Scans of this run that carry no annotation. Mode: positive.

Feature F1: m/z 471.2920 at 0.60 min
86.0980 ... 87 / 129.1025 ... 191 / 130.0486 ... 131 / 136.0666 ... 90 / 147.0752 ... 441 / 156.0720 ... 80 / 173.1307 ... 82 / 174.0348 ... 75 / 200.1735 ... 80 / 209.1253 ... 84 / 212.1003 ... 216 / 226.1571 ... 84 / 227.1026 ... 97 / 244.1276 ... 999 / 245.1304 ... 149 / 261.1439 ... 172 / 362.1759 ... 77 / 471.2873 ... 103

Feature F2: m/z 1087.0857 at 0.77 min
120.0819 ... 118 / 166.0897 ... 178 / 167.0826 ... 58 / 227.0763 ... 43 / 299.0887 ... 58 / 306.0813 ... 130 / 518.1823 ... 73 / 631.7878 ... 56 / 800.0822 ... 65 / 922.0065 ... 999 / 922.1428 ... 82 / 923.0212 ... 169 / 923.9846 ... 65

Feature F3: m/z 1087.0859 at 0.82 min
118.1494 ... 35 / 120.0815 ... 22 / 149.0671 ... 24 / 166.0840 ... 142 / 227.0779 ... 30 / 283.1254 ... 33 / 531.2283 ... 38 / 673.7245 ... 32 / 922.0085 ... 999 / 922.1816 ... 27 / 923.0098 ... 235 / 923.1752 ... 28 / 924.0203 ... 68

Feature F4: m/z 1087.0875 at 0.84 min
120.0804 ... 21 / 149.0563 ... 27 / 166.0852 ... 180 / 175.1328 ... 40 / 188.0700 ... 28 / 227.0800 ... 25 / 455.1967 ... 21 / 468.1975 ... 31 / 652.1006 ... 31 / 790.2934 ... 21 / 922.0061 ... 999 / 922.8231 ... 31 / 923.0202 ... 191 / 924.0129 ... 41

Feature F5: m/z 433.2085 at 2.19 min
116.0692 ... 81 / 118.0660 ... 81 / 131.0043 ... 155 / 144.0818 ... 156 / 146.0600 ... 352 / 146.0824 ... 156 / 170.0560 ... 93 / 170.0923 ... 80 / 173.0555 ... 84 / 187.0979 ... 78 / 188.0706 ... 999 / 189.0746 ... 130 / 205.0950 ... 233 / 213.0865 ... 144 / 227.0831 ... 137 / 235.0799 ... 79 / 309.0336 ... 87 / 317.0811 ... 110

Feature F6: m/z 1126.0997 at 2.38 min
69.9068 ... 76 / 79.0834 ... 63 / 159.0916 ... 95 / 175.1171 ... 68 / 188.0692 ... 999 / 204.8994 ... 67 / 205.0959 ... 987 / 206.1000 ... 176 / 229.1560 ... 58 / 275.1084 ... 60 / 301.1069 ... 64 / 410.1838 ... 57 / 449.2055 ... 67 / 493.2132 ... 62 / 535.1164 ... 60 / 692.2922 ... 57 / 922.0118 ... 310 / 971.8903 ... 62

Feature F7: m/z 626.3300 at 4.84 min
95.0599 ... 137 / 116.0680 ... 209 / 120.0792 ... 127 / 136.0773 ... 145 / 183.1471 ... 397 / 188.0432 ... 142 / 197.0846 ... 130 / 206.0545 ... 181 / 211.1452 ... 397 / 229.1523 ... 185 / 273.1301 ... 865 / 285.2032 ... 125 / 301.1287 ... 999 / 302.1263 ... 125 / 326.2054 ... 284 / 334.7435 ... 137 / 365.2281 ... 145 / 392.2271 ... 180

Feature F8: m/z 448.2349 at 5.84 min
82.0398 ... 151 / 112.9930 ... 131 / 117.0909 ... 131 / 124.0844 ... 142 / 133.0639 ... 999 / 134.0645 ... 213 / 151.0006 ... 144 / 177.0322 ... 138 / 189.0226 ... 149 / 212.0751 ... 136 / 234.0448 ... 140 / 243.0549 ... 155 / 301.1587 ... 144 / 336.0724 ... 134 / 339.2248 ... 149 / 344.9420 ... 144 / 357.2034 ... 155 / 402.2828 ... 136

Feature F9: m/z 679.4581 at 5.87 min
115.0860 ... 127 / 133.0655 ... 113 / 135.0311 ... 156 / 136.0702 ... 127 / 188.9650 ... 113 / 212.1444 ... 131 / 236.0867 ... 131 / 418.2916 ... 136 / 419.7687 ... 210 / 420.2046 ... 129 / 447.1599 ... 108 / 451.0019 ... 124 / 514.5054 ... 124 / 526.0086 ... 149 / 541.9574 ... 167 / 587.1459 ... 206 / 593.2692 ... 120 / 679.4614 ... 999

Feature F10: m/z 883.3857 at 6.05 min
151.0066 ... 75 / 169.0181 ... 78 / 282.8379 ... 95 / 299.1337 ... 80 / 382.7652 ... 88 / 431.2011 ... 101 / 439.9342 ... 78 / 453.1880 ... 999 / 453.2631 ... 91 / 454.1880 ... 427 / 455.1956 ... 209 / 465.7534 ... 91 / 467.1487 ... 85 / 467.9267 ... 83 / 509.5129 ... 91 / 611.0259 ... 77 / 629.2977 ... 75 / 797.0776 ... 83

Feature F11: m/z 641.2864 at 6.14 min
119.0839 ... 156 / 175.0433 ... 141 / 224.0715 ... 128 / 227.1260 ... 139 / 233.0769 ... 216 / 257.1511 ... 132 / 300.1104 ... 999 / 301.6865 ... 160 / 302.0561 ... 143 / 367.1474 ... 380 / 432.2209 ... 164 / 434.1839 ... 418 / 434.2442 ... 145 / 434.6868 ... 416 / 435.1850 ... 147 / 437.1910 ... 416 / 438.1985 ... 286 / 551.1362 ... 152

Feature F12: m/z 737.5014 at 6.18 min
115.0348 ... 107 / 155.0728 ... 95 / 158.0201 ... 100 / 186.9836 ... 98 / 198.9755 ... 98 / 233.1786 ... 101 / 268.9182 ... 122 / 323.1771 ... 105 / 323.2343 ... 156 / 344.1152 ... 110 / 344.3143 ... 96 / 437.1897 ... 999 / 438.1960 ... 440 / 557.2617 ... 107 / 564.6489 ... 96 / 576.4484 ... 122 / 627.0201 ... 101 / 737.4978 ... 727

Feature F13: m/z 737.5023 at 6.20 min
225.1384 ... 72 / 229.1531 ... 68 / 252.3004 ... 68 / 273.1107 ... 68 / 323.1418 ... 74 / 323.2490 ... 110 / 360.1664 ... 70 / 396.0632 ... 77 / 399.7868 ... 71 / 437.1932 ... 999 / 437.2578 ... 71 / 438.1957 ... 439 / 439.2031 ... 87 / 492.2294 ... 74 / 492.3484 ... 70 / 545.4901 ... 80 / 562.0498 ... 70 / 737.5014 ... 486

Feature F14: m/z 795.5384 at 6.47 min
46.0244 ... 165 / 118.0998 ... 151 / 153.0522 ... 183 / 202.1148 ... 133 / 277.1203 ... 122 / 284.1201 ... 133 / 318.8929 ... 124 / 380.9436 ... 126 / 388.0496 ... 138 / 437.1854 ... 180 / 468.2540 ... 133 / 496.0034 ... 140 / 503.9287 ... 147 / 540.2428 ... 138 / 684.0171 ... 144 / 775.1853 ... 140 / 793.1880 ... 129 / 795.5435 ... 999

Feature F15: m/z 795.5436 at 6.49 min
87.0438 ... 106 / 120.0783 ... 111 / 133.0657 ... 98 / 151.0031 ... 104 / 187.0301 ... 104 / 308.0807 ... 96 / 357.1436 ... 117 / 396.0199 ... 98 / 396.0476 ... 110 / 404.1632 ... 166 / 409.2064 ... 121 / 457.1448 ... 96 / 529.2012 ... 110 / 538.1747 ... 128 / 540.9591 ... 96 / 554.7221 ... 96 / 691.0225 ... 98 / 795.5433 ... 999

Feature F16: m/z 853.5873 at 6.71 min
151.0031 ... 126 / 157.1195 ... 129 / 172.0294 ... 139 / 189.0692 ... 129 / 197.1266 ... 148 / 329.9636 ... 151 / 365.9163 ... 165 / 376.0088 ... 156 / 400.0891 ... 124 / 407.8483 ... 158 / 438.1933 ... 168 / 466.3416 ... 143 / 467.1877 ... 136 / 491.4933 ... 146 / 542.4581 ... 129 / 647.0347 ... 131 / 807.9916 ... 153 / 853.5854 ... 999

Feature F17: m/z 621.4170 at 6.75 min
178.0306 ... 92 / 192.1069 ... 76 / 270.9858 ... 69 / 313.9066 ... 82 / 327.0663 ... 113 / 338.1563 ... 84 / 338.9244 ... 96 / 375.1992 ... 81 / 379.1836 ... 81 / 390.8422 ... 66 / 411.2351 ... 69 / 414.3410 ... 102 / 434.0082 ... 92 / 434.1159 ... 70 / 493.1909 ... 82 / 546.0516 ... 70 / 591.2621 ... 74 / 621.4163 ... 999

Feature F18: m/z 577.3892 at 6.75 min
110.0685 ... 83 / 118.1148 ... 93 / 119.0847 ... 77 / 123.1119 ... 74 / 149.0103 ... 77 / 157.0969 ... 78 / 167.0801 ... 78 / 209.1180 ... 77 / 231.0708 ... 95 / 247.1358 ... 86 / 282.2730 ... 83 / 299.1747 ... 81 / 312.9458 ... 75 / 412.3082 ... 75 / 414.9806 ... 98 / 419.1663 ... 80 / 508.1449 ... 77 / 577.3923 ... 999

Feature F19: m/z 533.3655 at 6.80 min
85.0999 ... 68 / 120.9008 ... 67 / 170.0664 ... 72 / 209.0290 ... 60 / 249.0334 ... 71 / 273.1303 ... 67 / 278.1370 ... 58 / 279.1059 ... 58 / 296.0918 ... 76 / 327.0162 ... 66 / 366.1519 ... 77 / 371.1328 ... 66 / 405.0786 ... 73 / 412.0420 ... 77 / 422.2613 ... 66 / 461.1798 ... 68 / 488.2722 ... 61 / 533.3666 ... 999

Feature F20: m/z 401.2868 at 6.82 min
117.0692 ... 91 / 122.1037 ... 95 / 140.9692 ... 71 / 159.0639 ... 65 / 179.1064 ... 80 / 216.8667 ... 80 / 233.9807 ... 64 / 236.8753 ... 63 / 256.1829 ... 89 / 270.0114 ... 78 / 275.1048 ... 73 / 296.2934 ... 283 / 297.3043 ... 83 / 313.1989 ... 61 / 345.2482 ... 85 / 350.9972 ... 91 / 378.1544 ... 99 / 401.2864 ... 999

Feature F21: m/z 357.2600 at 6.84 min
86.0469 ... 141 / 105.0750 ... 189 / 109.0967 ... 120 / 149.0113 ... 93 / 186.9156 ... 120 / 189.0087 ... 149 / 200.8165 ... 181 / 202.1088 ... 98 / 257.1543 ... 125 / 259.1218 ... 90 / 313.2447 ... 120 / 314.1355 ... 162 / 321.7421 ... 151 / 355.2895 ... 167 / 357.2583 ... 999

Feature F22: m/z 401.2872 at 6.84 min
50.0015 ... 65 / 131.0029 ... 95 / 144.0304 ... 73 / 159.0037 ... 57 / 190.9596 ... 54 / 193.1470 ... 55 / 215.0555 ... 54 / 280.9952 ... 72 / 281.1818 ... 71 / 289.0497 ... 64 / 296.2950 ... 271 / 297.2951 ... 59 / 298.1749 ... 69 / 311.2144 ... 58 / 313.3820 ... 55 / 347.2198 ... 69 / 399.1864 ... 70 / 401.2877 ... 999

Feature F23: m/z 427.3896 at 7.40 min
100.1103 ... 78 / 112.0315 ... 107 / 130.9962 ... 93 / 151.1448 ... 92 / 154.0868 ... 65 / 167.0546 ... 93 / 184.9966 ... 82 / 190.9352 ... 82 / 218.9093 ... 64 / 222.9484 ... 94 / 245.1120 ... 89 / 250.2333 ... 77 / 285.1831 ... 68 / 288.0033 ... 76 / 324.3245 ... 999 / 325.3334 ... 237 / 370.7079 ... 92 / 381.2733 ... 85

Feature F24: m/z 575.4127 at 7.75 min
130.9984 ... 97 / 135.0127 ... 115 / 153.1087 ... 104 / 206.0621 ... 125 / 243.1272 ... 119 / 245.9187 ... 117 / 249.1777 ... 108 / 257.2120 ... 104 / 294.1009 ... 119 / 300.0868 ... 112 / 304.9759 ... 104 / 405.2388 ... 119 / 445.4973 ... 142 / 487.9429 ... 117 / 517.3144 ... 121 / 532.3151 ... 108 / 573.3937 ... 100 / 575.4147 ... 999

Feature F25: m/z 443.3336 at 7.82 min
102.0892 ... 57 / 103.0899 ... 63 / 106.9646 ... 75 / 109.0782 ... 73 / 124.1155 ... 82 / 149.9448 ... 66 / 157.0822 ... 59 / 202.1063 ... 82 / 236.9308 ... 64 / 282.2801 ... 59 / 283.2589 ... 107 / 286.1274 ... 106 / 340.3463 ... 88 / 341.3247 ... 111 / 347.2722 ... 79 / 348.9561 ... 61 / 399.2388 ... 74 / 443.3357 ... 999

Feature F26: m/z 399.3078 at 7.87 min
95.0833 ... 120 / 119.0241 ... 124 / 130.9985 ... 129 / 149.0139 ... 141 / 174.0665 ... 122 / 186.9105 ... 120 / 212.9184 ... 86 / 212.9387 ... 107 / 214.0380 ... 116 / 228.9576 ... 105 / 244.9570 ... 124 / 254.9153 ... 94 / 284.8308 ... 118 / 310.3037 ... 150 / 313.3261 ... 81 / 317.1981 ... 114 / 379.3059 ... 86 / 399.3079 ... 999

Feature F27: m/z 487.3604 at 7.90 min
145.0250 ... 101 / 149.0092 ... 84 / 181.8951 ... 131 / 212.2346 ... 120 / 215.1581 ... 88 / 219.1803 ... 81 / 247.9902 ... 92 / 284.3080 ... 107 / 289.1045 ... 103 / 293.2054 ... 101 / 296.2256 ... 84 / 310.9382 ... 127 / 355.2005 ... 71 / 364.2492 ... 75 / 371.1563 ... 86 / 399.2073 ... 97 / 485.3694 ... 120 / 487.3599 ... 999

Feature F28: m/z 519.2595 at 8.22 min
136.0473 ... 94 / 152.9933 ... 106 / 232.0786 ... 98 / 242.9136 ... 122 / 251.0518 ... 92 / 298.9347 ... 100 / 307.1102 ... 94 / 335.1623 ... 88 / 345.9807 ... 88 / 348.4218 ... 116 / 354.1222 ... 92 / 373.0774 ... 110 / 400.9567 ... 108 / 413.2379 ... 94 / 445.1706 ... 84 / 457.3236 ... 122 / 491.2997 ... 128 / 519.2586 ... 999

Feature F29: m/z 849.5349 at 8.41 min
101.0595 ... 63 / 130.1604 ... 57 / 191.1223 ... 55 / 203.1280 ... 62 / 353.2643 ... 139 / 431.1770 ... 56 / 476.3031 ... 51 / 496.8808 ... 59 / 519.2602 ... 999 / 520.0226 ... 61 / 520.2646 ... 240 / 520.3329 ... 76 / 521.1248 ... 65 / 521.2666 ... 120 / 523.0590 ... 56 / 523.1870 ... 51 / 641.2586 ... 57 / 808.0165 ... 63

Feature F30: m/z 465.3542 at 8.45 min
85.0616 ... 77 / 102.0890 ... 144 / 123.1143 ... 64 / 135.0071 ... 92 / 137.1556 ... 71 / 149.0189 ... 88 / 183.9465 ... 64 / 184.9536 ... 59 / 202.0019 ... 85 / 284.2845 ... 80 / 311.2923 ... 153 / 328.3184 ... 77 / 353.2243 ... 74 / 354.2644 ... 60 / 368.3574 ... 72 / 394.3620 ... 62 / 463.3236 ... 66 / 465.3526 ... 999

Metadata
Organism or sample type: Streptococcus salivarius
Mass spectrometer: maXis
This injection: medium: Todd Hewitt Agar; method: maXis
Dataset: ref Bacteria Firmicutes Bacilli Lactobacillales Streptococcaceae Streptococcus salivarius RAQ001
